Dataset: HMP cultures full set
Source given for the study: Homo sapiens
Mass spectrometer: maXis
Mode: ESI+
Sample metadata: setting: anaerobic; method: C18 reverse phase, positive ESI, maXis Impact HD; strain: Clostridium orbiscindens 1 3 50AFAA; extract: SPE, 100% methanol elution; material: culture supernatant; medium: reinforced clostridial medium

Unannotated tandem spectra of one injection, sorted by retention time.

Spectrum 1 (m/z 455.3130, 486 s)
m/z;Int.
100.120;6
175.016;17
203.990;5
253.102;4
253.197;3
284.813;4
285.819;5
309.345;4
315.159;6
329.174;5
374.091;6
408.378;4
411.994;5
421.248;4
453.141;4
453.280;7
453.329;5
455.316;100

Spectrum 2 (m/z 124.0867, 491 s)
m/z;Int.
84.046;13
106.071;26
124.084;100

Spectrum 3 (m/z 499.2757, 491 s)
m/z;Int.
162.903;5
257.946;5
259.138;4
276.919;5
291.124;4
378.771;5
436.025;4
451.398;4
455.314;100
456.318;29
457.260;5
457.326;7
497.265;5
499.278;63

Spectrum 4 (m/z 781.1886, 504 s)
m/z;Int.
149.038;6
167.059;6
225.039;12
226.039;11
281.058;8
285.016;12
286.017;7
297.081;7
298.078;5
299.066;15
300.064;11
355.069;11
356.074;12
357.074;11
371.104;11
372.098;13
373.106;9
446.124;7
506.132;6
693.988;9
777.545;6
781.187;100

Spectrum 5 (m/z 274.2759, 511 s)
m/z;Int.
82.946;7
147.041;8
148.116;6
167.120;7
185.133;6
191.085;7
210.034;10
216.128;7
254.879;6
274.275;100

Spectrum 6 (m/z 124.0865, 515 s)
m/z;Int.
83.057;2
124.088;100

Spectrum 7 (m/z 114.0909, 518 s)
m/z;Int.
99.005;21
114.094;100

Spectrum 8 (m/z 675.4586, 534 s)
m/z;Int.
219.037;4
247.072;7
319.123;10
419.218;100
420.216;20
675.455;90

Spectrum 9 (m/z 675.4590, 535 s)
m/z;Int.
82.944;5
164.992;4
171.064;5
197.120;5
201.028;4
219.042;7
319.119;9
419.220;99
420.221;22
672.518;4
675.461;100

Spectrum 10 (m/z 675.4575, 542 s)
m/z;Int.
101.097;4
144.967;7
146.982;11
219.037;5
221.056;5
222.062;3
265.174;3
272.195;3
286.012;4
319.135;5
320.132;4
321.143;74
322.149;15
330.999;4
397.238;6
419.220;75
420.217;13
449.289;4
617.352;4
644.882;4
673.338;4
675.458;100

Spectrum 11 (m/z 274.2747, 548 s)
m/z;Int.
230.245;6
231.079;12
231.137;11
244.919;5
249.061;8
257.268;9
274.275;100

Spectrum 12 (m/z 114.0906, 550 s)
m/z;Int.
96.078;10
101.602;5
111.515;4
114.091;100

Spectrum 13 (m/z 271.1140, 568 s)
m/z;Int.
84.086;9
100.120;9
123.113;9
147.074;9
161.919;6
163.001;11
181.159;6
204.059;7
211.137;5
211.156;10
225.148;8
226.063;4
230.140;7
231.139;6
232.090;5
242.136;6
269.151;9
271.115;100

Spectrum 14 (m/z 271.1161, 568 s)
m/z;Int.
88.076;13
97.099;13
107.046;12
113.122;14
137.095;10
151.089;13
198.050;17
232.115;8
239.144;16
251.857;12
254.250;25
269.207;12
271.116;100

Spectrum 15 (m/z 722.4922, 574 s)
m/z;Int.
148.121;7
251.048;17
327.075;33
328.072;11
363.177;4
383.144;27
439.199;64
440.210;15
495.262;100
496.273;18
551.327;20
552.337;10
607.395;30
608.400;9
609.392;5
663.456;96
664.459;44
665.464;14
683.457;4
685.436;95
686.438;40
720.011;6

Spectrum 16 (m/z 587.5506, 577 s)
m/z;Int.
151.007;3
165.022;4
177.110;4
181.052;3
185.046;3
197.060;3
207.875;4
225.102;4
242.858;2
254.951;3
319.060;3
354.114;4
393.015;2
426.754;4
473.751;4
485.972;4
580.583;3
583.932;2
585.424;2
587.554;100

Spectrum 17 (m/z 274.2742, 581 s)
m/z;Int.
88.077;8
102.091;5
107.966;10
133.932;5
149.092;6
159.028;5
160.096;5
184.934;4
239.087;9
256.249;5
274.277;100

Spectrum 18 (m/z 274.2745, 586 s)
m/z;Int.
87.976;6
88.077;9
107.971;14
233.086;10
239.128;8
245.181;10
274.275;100

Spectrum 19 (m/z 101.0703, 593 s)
m/z;Int.
98.003;8
101.070;100

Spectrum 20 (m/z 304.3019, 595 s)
m/z;Int.
91.054;46
185.893;4
212.236;12
213.243;11
213.783;4
238.041;4
246.084;4
289.213;3
302.313;8
304.302;100

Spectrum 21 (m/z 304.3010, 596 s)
m/z;Int.
80.944;4
91.052;14
92.059;6
98.113;3
212.237;18
214.010;7
214.253;5
235.106;5
245.038;5
258.266;5
259.096;5
274.930;5
284.174;6
284.297;4
302.310;16
304.301;100

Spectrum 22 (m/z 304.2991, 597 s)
m/z;Int.
85.029;6
85.118;3
91.053;15
212.237;27
213.237;7
218.995;7
219.072;4
247.106;3
302.304;26
304.301;100
